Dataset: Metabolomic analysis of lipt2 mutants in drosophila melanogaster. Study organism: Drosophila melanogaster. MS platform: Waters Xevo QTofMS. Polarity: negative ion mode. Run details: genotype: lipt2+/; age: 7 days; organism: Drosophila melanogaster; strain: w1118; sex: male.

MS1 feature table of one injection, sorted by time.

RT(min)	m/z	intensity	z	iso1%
12.58	128.000	4.1e0	-	-
12.64	244.146	5.6e0	-	-
12.65	212.983	5.1e0	-	-
12.67	61.015	3.0e0	-	-
12.67	143.278	2.0e0	-	-
12.68	341.116	1.0e1	-	-
12.68	475.201	6.1e0	-	-
12.68	102.058	2.0e0	-	-
12.69	60.018	1.3e1	-	-
12.70	125.043	6.1e0	-	-
12.71	116.971	6.3e0	-	-
12.72	156.101	1.5e1	-	-
12.72	61.015	3.0e0	-	-
12.74	299.233	7.1e0	-	-
12.74	100.928	6.9e0	-	-
12.74	121.027	5.1e0	-	-
12.75	198.151	1.2e1	-	-
12.76	60.015	9.3e0	-	-
12.76	78.962	8.1e0	-	-
12.76	105.020	6.1e0	-	-
12.76	60.227	2.0e0	-	-
12.78	202.992	7.8e0	-	-
12.82	128.005	1.3e1	-	-
12.82	70.948	3.0e0	-	-
12.83	258.131	4.1e0	-	-
12.84	101.030	6.3e0	-	-
12.84	212.982	4.1e0	-	-
12.86	158.989	9.1e0	-	-
12.88	191.084	3.0e0	-	-
12.89	61.017	4.1e0	-	-
12.90	179.055	6.1e0	-	-
12.90	223.019	6.1e0	-	-
12.90	218.000	2.0e0	-	-
12.91	102.952	8.1e0	-	-
12.91	155.068	8.1e0	-	-
12.91	99.014	3.1e0	-	-
12.91	100.041	2.0e0	-	-
12.92	291.006	5.1e0	-	-
12.97	89.023	1.2e1	-	-
12.97	142.172	3.0e0	-	-
